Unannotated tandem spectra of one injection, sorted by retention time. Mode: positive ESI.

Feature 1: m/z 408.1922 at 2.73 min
349.183/48
350.186/9
408.191/100

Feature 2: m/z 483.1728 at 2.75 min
106.065/26
128.052/11
147.091/10
160.043/8
174.057/32
175.085/16
189.069/8
191.083/13
220.108/12
248.102/10
261.107/7
264.100/7
307.111/24
324.137/100
325.140/20
350.118/19
438.181/15
483.173/17

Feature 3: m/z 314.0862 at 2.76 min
107.887/5
110.071/14
116.050/6
124.071/5
144.047/17
163.094/8
186.102/5
197.089/6
220.870/6
221.132/6
251.094/7
253.109/39
254.109/8
281.102/100
283.159/6
292.151/6
306.152/5
314.087/28

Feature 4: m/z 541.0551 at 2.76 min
106.067/3
116.022/3
156.011/48
160.036/2
163.026/2
186.062/2
213.125/3
221.112/2
235.124/2
271.032/100
272.030/18
273.028/10
329.184/3
337.706/2
377.205/2
393.209/2
410.261/3
417.354/3

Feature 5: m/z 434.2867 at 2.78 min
87.043/2
89.059/35
90.063/2
133.085/38
134.089/2
177.111/20
178.115/1
221.137/7
265.164/2
283.174/1
309.189/2
327.202/3
371.227/4
415.253/100
416.257/20
417.260/5
432.279/30
434.282/1

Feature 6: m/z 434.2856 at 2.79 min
87.043/2
89.059/37
90.063/2
133.085/40
134.088/3
177.111/20
178.115/1
221.137/6
227.104/3
265.162/3
309.189/2
327.201/3
371.226/3
415.253/100
416.257/21
417.259/4
432.280/33
434.285/2

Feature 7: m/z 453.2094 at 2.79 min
393.209/12
394.213/3
451.214/100
453.212/18

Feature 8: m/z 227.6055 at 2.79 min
100.990/6
109.985/5
124.037/5
139.052/29
143.000/5
145.016/26
145.048/4
152.056/9
161.065/44
163.032/23
174.077/10
181.039/10
183.078/69
189.040/9
205.091/100
207.052/47
207.087/5
225.064/5

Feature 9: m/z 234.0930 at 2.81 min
126.043/3
139.050/7
145.016/2
146.042/5
148.059/2
152.060/3
161.064/16
163.028/2
168.053/3
174.073/5
183.077/18
189.043/3
190.066/3
196.086/4
205.090/17
207.053/3
212.078/2
234.093/100

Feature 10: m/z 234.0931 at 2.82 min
139.050/10
145.017/5
146.040/5
152.059/4
155.045/4
161.064/26
163.028/3
168.051/2
174.071/5
181.065/2
183.078/24
189.043/3
190.066/2
196.085/4
205.090/23
207.054/7
212.077/4
234.093/100

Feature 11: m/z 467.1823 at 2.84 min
145.017/2
163.027/1
189.044/4
207.053/4
233.070/5
247.085/2
251.081/4
277.097/2
303.112/2
321.129/1
349.184/5
365.142/2
407.187/17
408.191/3
409.176/2
465.193/96
467.183/100

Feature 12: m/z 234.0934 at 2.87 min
95.029/4
117.067/4
120.088/3
124.992/3
125.031/3
130.066/4
146.038/5
148.055/5
159.033/3
161.065/17
163.025/3
168.051/5
174.072/6
183.076/20
189.042/5
196.084/5
205.087/17
234.093/100

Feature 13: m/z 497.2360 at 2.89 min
437.235/12
438.240/3
495.241/100
497.239/9

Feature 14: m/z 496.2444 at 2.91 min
437.236/66
438.239/11
439.240/2
496.245/100

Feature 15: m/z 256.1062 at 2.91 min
133.018/3
139.051/5
146.041/7
161.065/11
163.026/4
168.054/6
174.072/3
181.065/4
183.077/11
189.042/3
196.085/4
203.073/4
205.091/20
207.054/5
227.103/10
233.070/4
251.079/5
256.106/100

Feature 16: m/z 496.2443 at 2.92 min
437.235/63
438.238/10
439.241/3
496.244/100

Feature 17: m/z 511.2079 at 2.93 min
145.016/3
163.028/2
189.044/2
207.052/4
233.069/4
247.083/1
251.079/3
277.096/4
321.124/1
324.131/1
365.153/1
393.211/1
409.173/2
423.181/1
451.215/5
453.209/1
509.220/34
511.208/100

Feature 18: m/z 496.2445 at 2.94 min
437.235/55
438.238/10
439.242/2
496.244/100

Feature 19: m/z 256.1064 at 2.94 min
139.049/7
146.043/8
152.061/4
159.048/5
161.064/17
168.051/5
174.070/8
181.063/5
183.077/21
189.041/4
196.083/6
203.072/4
205.091/22
207.053/5
227.105/18
233.068/5
251.079/4
256.106/100

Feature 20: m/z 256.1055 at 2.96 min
139.050/6
146.040/8
148.053/4
159.050/6
161.064/21
168.059/6
174.076/6
181.060/8
183.079/7
196.088/6
203.070/5
205.088/10
207.054/5
225.087/4
227.105/7
233.070/5
251.079/4
256.107/100

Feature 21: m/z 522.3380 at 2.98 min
87.043/3
89.059/43
131.070/2
133.085/47
134.088/3
175.095/2
177.111/25
221.137/8
265.164/5
271.130/8
309.189/3
415.253/3
459.280/3
503.306/100
504.310/22
505.312/5
520.333/93
522.339/5

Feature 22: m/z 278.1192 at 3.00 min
139.051/8
146.041/14
159.050/8
161.063/10
168.055/14
174.072/8
181.061/5
183.077/13
189.040/5
196.087/7
203.076/6
205.090/9
225.089/7
227.104/23
233.069/8
249.117/8
251.081/5
278.120/100

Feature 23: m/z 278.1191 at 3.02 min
139.052/5
146.041/15
155.047/5
159.050/6
161.063/10
168.053/17
174.072/6
181.062/5
183.077/11
196.087/13
203.076/4
205.090/15
207.053/5
227.104/19
233.066/7
249.119/8
251.077/5
278.120/100

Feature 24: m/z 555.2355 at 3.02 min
145.015/1
163.031/1
189.043/2
207.053/4
233.070/2
251.080/3
265.093/1
277.092/2
303.110/1
324.141/1
423.193/1
437.238/5
438.238/1
495.239/13
496.240/2
497.234/2
553.246/97
555.237/100

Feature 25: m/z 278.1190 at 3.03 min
146.041/9
159.052/6
161.063/9
163.028/5
168.054/13
174.071/5
177.057/4
183.078/9
189.042/4
196.085/7
205.091/8
225.084/5
227.106/9
233.071/6
247.097/6
249.113/6
251.078/4
278.119/100

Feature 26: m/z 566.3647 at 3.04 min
87.043/3
89.059/33
90.062/2
131.070/1
133.085/33
134.088/2
177.111/14
221.137/4
265.164/3
293.143/5
309.191/3
353.217/2
503.307/1
547.332/66
548.336/16
549.338/4
564.359/100
566.366/6

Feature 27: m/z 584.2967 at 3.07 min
525.288/59
526.290/14
527.294/3
584.297/100

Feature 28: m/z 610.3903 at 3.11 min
87.044/2
89.059/21
90.062/1
131.069/1
133.085/24
134.088/2
177.111/11
221.138/4
265.164/3
309.190/2
315.156/2
353.215/2
397.243/1
591.359/47
592.362/13
593.364/3
608.385/100
610.391/7

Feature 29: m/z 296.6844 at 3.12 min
80.054/14
87.043/3
89.059/100
90.061/5
102.066/22
111.072/3
124.081/28
131.065/2
133.085/88
134.088/3
146.094/11
151.096/2
155.098/27
168.108/4
177.111/37
178.114/2
199.127/8
221.138/7

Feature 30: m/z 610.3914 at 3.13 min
87.043/2
89.059/27
90.062/1
131.070/1
133.085/28
134.089/2
175.095/1
177.111/11
178.114/1
221.137/3
265.163/2
309.189/1
397.242/1
591.359/44
592.362/12
593.365/3
608.385/100
610.390/6

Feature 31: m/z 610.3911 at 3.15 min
87.043/3
89.059/26
90.063/1
131.070/2
133.085/30
134.088/1
177.111/12
178.117/2
221.138/3
265.163/2
309.192/2
353.216/2
591.359/45
592.363/13
593.364/2
607.344/2
608.385/100
610.392/6

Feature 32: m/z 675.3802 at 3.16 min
87.045/7
89.058/15
111.042/4
125.060/3
133.084/23
155.072/7
177.110/7
178.114/4
199.092/5
221.135/6
287.149/3
371.232/3
393.215/4
613.351/3
630.303/3
657.353/3
673.340/100
675.378/81

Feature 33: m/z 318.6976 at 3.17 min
80.054/19
87.043/5
89.059/100
90.063/3
102.067/28
111.073/5
124.080/21
131.068/3
133.085/92
134.088/5
146.093/11
155.098/23
164.103/3
168.106/4
177.111/43
178.114/3
199.125/5
221.137/6

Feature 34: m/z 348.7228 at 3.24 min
80.054/12
89.059/100
102.068/11
111.073/5
124.080/15
133.085/95
134.091/5
144.076/16
155.098/24
166.089/15
177.111/57
188.103/6
199.126/19
210.115/5
221.137/17
243.152/6
340.208/12
347.167/22

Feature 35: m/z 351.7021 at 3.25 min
87.043/5
89.059/100
90.064/6
133.085/49
134.089/6
144.076/47
166.089/50
173.081/3
177.112/22
188.103/25
210.116/12
221.138/8
222.137/4
232.127/3
254.140/4
265.162/3
283.174/5
351.701/4

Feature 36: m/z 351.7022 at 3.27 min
89.059/100
90.063/5
122.063/4
133.085/41
144.076/48
155.099/4
166.088/55
175.097/5
177.112/38
178.112/4
188.104/28
199.124/4
210.121/7
221.139/11
232.128/5
254.144/4
283.174/4
347.166/4

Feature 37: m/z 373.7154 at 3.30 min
87.042/5
89.059/100
90.062/9
122.065/4
133.085/58
134.089/4
144.077/47
155.100/4
166.089/56
170.059/4
175.096/5
177.112/27
178.115/3
188.103/34
210.117/11
221.137/9
232.130/8
254.141/3

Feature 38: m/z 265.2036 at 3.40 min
88.075/3
112.112/2
126.085/2
129.067/1
157.097/1
171.118/1
173.134/1
198.155/11
205.166/1
206.170/1
207.163/8
214.177/2
215.177/3
235.174/43
244.180/44
245.183/2
256.199/3
265.203/100

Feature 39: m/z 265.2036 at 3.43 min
88.076/3
112.113/1
149.095/1
161.127/1
177.135/1
198.156/7
199.156/1
205.163/1
206.172/2
207.163/10
213.161/1
214.172/3
215.177/4
235.174/20
236.179/1
244.181/28
256.195/2
265.204/100

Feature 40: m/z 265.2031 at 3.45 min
88.074/4
112.113/3
161.132/1
198.156/6
199.156/1
205.162/2
206.173/2
207.161/15
213.164/1
214.170/1
215.178/2
223.174/1
235.175/29
236.179/2
244.181/28
245.184/4
256.198/1
265.204/100

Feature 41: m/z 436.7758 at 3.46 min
80.055/9
89.059/100
102.068/8
124.081/6
133.085/71
144.076/11
155.100/15
166.091/14
175.096/4
177.111/52
188.103/14
199.126/19
210.116/7
221.138/27
243.150/13
265.163/6
428.261/12
435.222/25

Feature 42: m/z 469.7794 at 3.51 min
89.059/100
102.066/6
111.117/8
127.110/30
133.084/69
144.076/28
166.087/14
177.110/35
188.102/27
210.116/22
221.138/10
232.129/18
254.143/21
276.155/11
450.278/13
458.785/16
461.265/40
461.768/24

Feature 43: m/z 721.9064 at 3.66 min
87.042/16
89.059/54
133.085/63
177.111/36
305.157/10
349.183/11
393.209/11
437.234/14
481.262/14
525.287/11
710.399/39
710.903/31
711.398/13
718.384/37
718.907/45
719.409/50
719.915/16
721.896/100

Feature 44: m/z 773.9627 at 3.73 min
87.042/12
89.058/67
111.045/10
133.085/100
177.112/52
221.137/10
243.124/10
283.171/11
349.181/18
393.211/14
437.241/22
481.264/26
525.286/14
613.342/13
765.452/12
765.940/17
766.456/20
773.963/66

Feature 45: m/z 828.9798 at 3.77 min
89.059/37
133.085/61
177.111/33
393.210/15
437.234/11
481.260/20
525.290/15
569.315/16
817.989/45
818.491/38
818.994/25
820.465/41
820.975/26
821.468/17
821.977/11
826.501/56
827.004/61
828.975/100

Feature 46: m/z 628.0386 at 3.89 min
87.042/20
89.059/92
95.050/7
102.068/8
117.089/9
133.085/100
134.090/11
177.110/54
178.117/8
221.140/19
239.149/9
283.177/10
437.240/9
481.265/9
525.287/16
569.311/11
613.340/10
626.368/7

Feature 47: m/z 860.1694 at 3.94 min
87.042/22
89.060/100
133.084/90
177.112/54
221.140/35
261.130/22
305.154/30
327.202/51
350.191/27
393.207/35
437.239/37
481.263/56
482.262/28
525.286/61
569.317/33
613.341/35
852.508/22
858.512/31

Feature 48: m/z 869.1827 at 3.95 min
89.059/30
131.069/12
133.085/100
177.112/33
221.137/28
265.164/19
283.173/16
305.156/12
327.201/21
371.223/17
393.209/16
415.251/15
432.287/11
459.285/22
460.281/11
503.308/14
525.286/17
547.339/13

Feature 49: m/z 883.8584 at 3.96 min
87.044/13
89.058/48
131.071/15
133.085/100
177.111/50
221.136/17
283.176/17
327.203/22
349.184/15
353.218/12
371.227/30
415.254/18
459.276/16
481.263/18
485.303/12
503.297/19
525.291/22
613.343/17

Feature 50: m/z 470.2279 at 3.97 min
111.116/4
127.112/8
143.103/4
147.118/4
162.094/5
175.148/5
247.173/3
266.121/4
281.126/4
345.091/4
345.142/100
346.149/15
347.105/11
355.259/14
356.263/4
405.176/4
468.305/5
470.227/40

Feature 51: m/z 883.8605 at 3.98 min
87.045/20
89.059/100
131.071/11
133.087/82
177.112/49
221.139/28
283.175/24
327.199/25
371.226/32
372.227/14
393.209/19
415.257/31
459.280/16
503.304/15
504.302/16
569.318/25
880.217/12
881.485/31

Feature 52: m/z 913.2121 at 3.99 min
87.042/11
89.060/77
133.087/100
134.089/15
175.095/10
177.110/34
221.151/12
327.203/20
371.232/14
415.252/14
437.233/12
459.284/14
481.264/21
503.299/20
525.280/22
547.331/17
569.310/20
911.453/11

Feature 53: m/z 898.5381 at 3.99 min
89.058/39
113.058/21
131.073/18
133.084/100
177.113/34
219.124/18
233.072/20
283.171/31
309.192/22
327.202/29
349.182/22
371.224/19
415.253/47
481.260/28
503.314/18
525.280/37
635.391/17
723.376/19

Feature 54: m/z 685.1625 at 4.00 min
87.045/18
89.058/75
90.062/16
131.066/17
133.085/100
143.078/10
177.110/21
221.135/12
239.148/12
283.170/15
327.194/13
415.256/10
437.230/14
547.324/17
569.317/10
613.344/19
657.363/13
682.366/10

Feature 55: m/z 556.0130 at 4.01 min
80.055/24
87.042/25
89.059/100
90.061/19
102.068/34
124.082/24
133.084/93
146.094/20
155.096/44
162.073/24
166.091/18
177.111/79
188.105/31
199.101/18
265.171/19
287.188/20
287.682/20
525.289/26

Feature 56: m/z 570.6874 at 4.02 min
89.059/75
90.066/13
102.077/15
133.085/100
144.078/28
155.098/20
166.090/46
177.114/64
188.103/23
195.124/14
221.134/32
243.155/40
253.116/21
266.816/14
281.106/13
384.199/13
386.716/13
527.191/18

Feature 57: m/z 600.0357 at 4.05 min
80.053/17
89.059/93
102.069/23
117.090/15
124.080/27
133.084/100
155.099/18
177.110/47
188.109/18
221.140/38
232.130/33
243.154/24
254.142/22
265.166/22
371.199/16
481.265/19
553.288/18
594.673/16

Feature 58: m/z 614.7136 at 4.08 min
87.044/27
89.058/89
124.080/19
133.085/100
144.074/22
155.098/18
166.087/17
177.110/34
180.099/51
199.125/17
221.135/31
254.144/20
265.159/19
303.173/34
305.192/20
315.148/27
397.177/19
611.338/27

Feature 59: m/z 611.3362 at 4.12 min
89.060/7
117.075/6
124.075/13
133.085/20
177.110/11
180.100/100
181.106/17
221.136/12
256.838/5
302.157/7
303.168/47
409.175/5
411.200/6
484.240/10
551.264/6
609.138/6
609.326/16
611.339/10

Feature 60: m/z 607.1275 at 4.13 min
100.110/13
138.092/9
180.101/100
182.081/7
257.133/6
287.135/6
288.134/6
299.139/7
301.151/13
303.134/20
303.170/31
393.215/7
409.195/7
429.200/6
485.236/7
527.195/6
605.293/21
607.127/35

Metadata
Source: Homo sapiens
MS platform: maXis impact HD
Extract: 90% ethanol-water
Material: stool (fecal swab)
Method: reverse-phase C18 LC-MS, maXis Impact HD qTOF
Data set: American Gut Phase 1 - Metabolomics
